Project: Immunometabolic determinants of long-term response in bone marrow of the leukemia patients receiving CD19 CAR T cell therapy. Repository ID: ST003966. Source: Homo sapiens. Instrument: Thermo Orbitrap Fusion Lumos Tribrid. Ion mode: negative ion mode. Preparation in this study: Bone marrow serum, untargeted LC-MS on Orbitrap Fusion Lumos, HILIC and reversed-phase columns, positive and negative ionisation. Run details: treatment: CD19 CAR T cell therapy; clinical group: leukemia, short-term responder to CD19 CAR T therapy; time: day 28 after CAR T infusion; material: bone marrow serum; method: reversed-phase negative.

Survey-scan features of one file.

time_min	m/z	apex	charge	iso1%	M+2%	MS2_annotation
9.49	391.285	5.7e6	1	23	-	C24H39O4-
9.50	309.207	1.8e6	-	-	-
9.51	378.241	3.3e6	1	20	-
9.65	527.194	1.6e6	-	-	-
9.71	586.316	4.6e6	1	32	-	LPC 20:5, C28H48NO7P [M+HCOO]-
9.76	239.067	4.8e6	-	-	-	C10H11N2O5-
9.77	311.223	2.7e6	-	-	-
9.78	429.301	3.6e6	1	27	-	C27H41O4-
9.78	476.279	1.8e6	-	-	-	LPE 18:2, C23H44NO7P [M-H]-
9.79	524.278	1.9e7	1	31	6	LPE 22:6, C27H44NO7P [M-H]-
9.80	512.300	7.2e6	1	26	6	LPC 14:0, C22H46NO7P [M+HCOO]-
9.80	452.279	2.2e6	1	21	-
9.82	562.315	2.6e6	1	28	-	LPC 18:3, C26H48NO7P [M+HCOO]-
9.85	500.279	2.8e7	1	28	5
9.85	453.323	1.7e6	-	-	-
9.87	233.155	2.5e6	-	-	-
9.89	476.279	2.0e7	1	24	4	LPE 18:2, C23H44NO7P [M-H]-
9.91	453.323	1.9e6	-	-	-	C26H45O6-
9.96	526.294	2.5e6	1	27	-	LPE 22:5, C27H46NO7P [M-H]-
10.00	538.315	9.9e6	1	28	-
10.00	478.294	2.8e6	1	24	-	C23H45NO7P-
10.00	747.567	2.3e6	-	-	-
10.04	802.561	2.0e7	1	48	-	C42H80NO8P [M+HCOO]-
10.04	826.561	1.3e7	1	51	-
10.04	828.575	1.0e7	-	-	-
10.04	612.331	9.9e6	1	34	8	LPC 22:6, C30H50NO7P [M+HCOO]-
10.04	854.591	3.6e6	1	54	-	PC 38:4, C46H84NO8P [M+HCOO]-
10.04	805.579	3.1e6	-	-	-
10.04	852.576	3.1e6	1	47	-	PC 38:5, C46H82NO8P [M+HCOO]-
10.04	831.595	2.7e6	-	-	-
10.04	552.310	2.4e6	1	31	-
10.04	850.561	1.7e6	1	49	-	PC 38:6, C46H80NO8P [M+HCOO]-
10.09	367.158	3.1e6	1	22	-
10.10	502.294	1.8e6	-	-	-	LPE 20:3, C25H46NO7P [M-H]-
10.13	526.294	2.2e6	1	29	-	LPE 22:5, C27H46NO7P [M-H]-
10.15	588.331	4.3e7	1	32	7	LPC 20:4, C28H50NO7P [M+HCOO]-
10.15	528.310	9.7e6	1	31	5	C27H47NO7P-
10.20	452.279	1.3e7	1	23	-	LPE 16:0, C21H44NO7P [M-H]-
10.22	830.591	6.1e6	-	-	-	PC 36:2, C44H84NO8P [M+HCOO]-
10.22	829.579	4.4e6	-	-	-
10.23	250.145	9.5e6	1	15	-
10.23	804.574	7.4e6	-	-	-
10.23	742.540	1.7e6	-	-	-
10.23	193.927	1.4e6	-	-	-
10.24	311.169	2.9e6	1	19	-	C17H27O3S-
10.28	489.359	2.1e6	-	-	-
10.29	564.331	5.8e7	1	31	6	LPC 18:2, C26H50NO7P [M+HCOO]-
10.29	504.310	1.4e7	1	27	-	C25H47NO7P-
10.29	632.319	1.5e6	1	29	-	C28H52NNaO11P-
10.31	526.315	1.4e6	1	33	-
10.34	365.270	2.8e6	-	-	-
10.35	478.294	9.7e6	1	25	-	LPE 18:1, C23H46NO7P [M-H]-
10.36	614.347	1.5e6	1	32	-	LPC 22:5, C30H52NO7P [M+HCOO]-
10.38	249.150	1.7e6	-	-	-	C15H21O3-
10.44	508.341	4.4e6	-	-	-	C25H51NO7P-
10.44	436.284	2.1e6	1	17	-	C21H43NO6P-
10.44	147.921	1.5e6	-	-	-
10.48	149.937	1.4e6	-	-	-
10.49	568.362	1.7e7	1	31	6
10.53	309.102	1.4e6	-	-	-	C12H21O7S-
10.57	298.943	6.2e6	1	5	5
10.63	517.390	1.4e6	-	-	-
10.69	465.359	1.8e6	1	35	-
10.75	391.285	1.4e6	-	-	-
10.78	590.347	2.0e6	1	29	-	LPC 20:3, C28H52NO7P [M+HCOO]-
11.01	540.331	1.7e6	1	28	-
11.03	379.158	6.3e6	1	25	-
11.03	411.348	1.8e6	-	-	-
11.03	134.895	1.7e6	-	-	-
11.09	173.046	4.7e6	-	-	-	C7H9O5-
11.09	429.195	2.5e6	1	29	-
11.09	143.071	1.9e6	-	-	-
11.09	279.233	1.7e6	-	-	-
11.09	245.103	1.6e6	-	-	-	C11H17O6-
11.13	445.333	8.1e6	1	31	-
11.15	367.264	2.0e6	-	-	-
11.21	182.988	2.2e6	-	-	-	C3HF6O2-
11.23	537.416	1.0e7	1	37	-	C32H57O6-
11.25	467.374	6.3e6	1	29	-
11.26	539.432	4.5e6	1	38	-	C32H59O6-
11.28	573.453	2.6e6	1	32	-
11.28	447.028	1.4e6	-	-	-
11.29	339.007	1.5e6	-	-	-
11.30	241.010	1.4e6	-	-	-
11.35	467.374	3.3e6	1	34	-	C28H51O5-
11.36	539.432	5.6e6	1	34	-	C32H59O6-
11.36	447.348	2.9e6	1	29	-
11.36	437.024	2.1e6	-	-	-
11.36	469.030	1.9e6	-	-	-
11.36	383.014	1.5e6	-	-	-
11.36	244.908	1.5e6	-	-	-
11.36	246.905	1.4e6	-	-	-
11.36	517.390	1.4e6	-	-	-
11.37	100.934	1.8e7	-	-	-
11.37	115.921	1.5e7	-	-	-
11.37	132.923	1.1e7	-	-	-
11.37	355.158	5.5e6	1	22	-
11.37	173.046	4.3e6	-	-	-	C7H9O5-
11.37	591.463	2.7e6	1	33	-	C36H63O6-
11.37	405.017	2.5e6	-	-	-
11.37	391.001	2.3e6	-	-	-
11.37	373.010	2.2e6	-	-	-
11.37	116.921	1.9e6	-	-	-
11.37	358.995	1.8e6	-	-	-
11.37	451.002	1.8e6	-	-	-
11.37	389.005	1.5e6	-	-	-
11.37	463.022	1.4e6	-	-	-
11.38	415.021	1.5e6	-	-	-
11.40	501.036	1.4e6	-	-	-
11.42	101.934	2.2e6	-	-	-
11.42	487.021	1.9e6	-	-	-
11.42	351.008	1.7e6	-	-	-
11.42	497.024	1.6e6	-	-	-
11.42	368.998	1.6e6	-	-	-
11.42	431.015	1.5e6	-	-	-
11.43	116.928	3.7e7	-	-	-
11.43	144.923	1.3e7	-	-	-
11.43	117.929	4.6e6	-	-	-
11.43	134.895	2.8e6	-	-	-
11.43	423.008	2.6e6	-	-	-
11.43	433.012	2.2e6	-	-	-
11.43	245.103	2.0e6	-	-	-
11.43	465.018	2.0e6	-	-	-
11.43	418.996	1.7e6	-	-	-
11.43	145.924	1.6e6	-	-	-
11.43	371.014	1.4e6	-	-	-
11.43	399.008	1.4e6	-	-	-
11.44	381.174	1.1e7	1	28	-
11.44	539.432	3.7e6	-	-	-
11.44	265.148	3.4e6	-	-	-	C12H26O4S [M-H]-
11.44	473.283	2.6e6	1	32	-
11.44	281.248	2.2e6	-	-	-
11.44	401.005	2.0e6	-	-	-
11.44	114.934	1.6e6	-	-	-
11.44	473.364	1.4e6	-	-	-
11.45	493.390	1.4e6	-	-	-
11.46	259.001	1.4e6	-	-	-
11.52	455.014	2.2e6	-	-	-
11.52	291.007	1.4e6	-	-	-
11.58	583.257	8.2e6	1	35	8
11.61	539.432	2.4e6	-	-	-
11.62	134.895	1.4e6	-	-	-
11.64	425.364	5.0e6	1	30	-
11.65	457.227	2.7e6	1	36	-
11.65	447.347	1.6e6	-	-	-
11.70	178.994	2.2e6	-	-	-	C4HF6O-
11.70	491.374	1.6e6	-	-	-
11.78	593.479	4.7e6	1	37	-	C36H65O6-
11.89	495.406	1.5e6	1	30	-	C30H55O5-
12.08	595.495	4.5e6	1	40	9	C36H67O6-
12.17	356.998	1.9e6	-	-	-
12.57	440.999	1.8e6	-	-	-
12.57	417.000	1.5e6	-	-	-
12.58	557.458	4.1e6	1	43	-
12.58	481.012	1.6e6	-	-	-
12.58	408.993	1.5e6	-	-	-
12.58	468.993	1.5e6	-	-	-
12.58	453.018	1.5e6	-	-	-
12.59	297.153	3.5e6	1	19	-	C16H25O3S-
12.60	421.012	1.5e6	-	-	-
12.62	374.989	1.8e6	-	-	-
12.65	325.184	4.1e6	1	19	-	C18H29O3S-
12.65	537.018	2.0e6	1	15	-
12.65	515.015	1.9e6	-	-	-
12.65	449.006	1.7e6	-	-	-
12.65	513.019	1.4e6	-	-	-
12.66	547.022	1.8e6	-	-	-
12.66	380.998	1.4e6	-	-	-
12.68	505.011	2.5e6	1	12	-
12.68	473.005	2.3e6	1	16	-
12.68	483.009	2.1e6	-	-	-
12.68	439.002	1.9e6	-	-	-
12.68	471.009	1.9e6	-	-	-
12.68	406.996	1.7e6	-	-	-
12.68	519.027	1.7e6	-	-	-
12.68	551.034	1.3e6	-	-	-
12.69	569.024	1.6e6	-	-	-
12.82	597.019	1.8e6	-	-	-
12.86	565.012	2.1e6	-	-	-
12.86	555.008	1.9e6	-	-	-
12.86	587.015	1.8e6	-	-	-
12.86	466.997	1.6e6	-	-	-
12.86	601.030	1.5e6	-	-	-
12.86	535.022	1.4e6	-	-	-
12.86	595.023	1.4e6	-	-	-
12.87	533.006	2.2e6	-	-	-
12.87	503.015	1.8e6	-	-	-
12.87	579.028	1.8e6	-	-	-
12.87	521.006	1.7e6	-	-	-
12.87	583.003	1.5e6	-	-	-
12.87	651.027	1.5e6	-	-	-
12.87	550.996	1.4e6	-	-	-
12.87	661.031	1.4e6	-	-	-
12.87	516.994	1.4e6	-	-	-
12.87	543.009	1.4e6	-	-	-
12.87	495.008	1.4e6	-	-	-
12.87	485.005	1.3e6	-	-	-
12.87	463.002	1.3e6	-	-	-
12.88	500.999	2.0e6	-	-	-
12.88	523.002	1.8e6	-	-	-
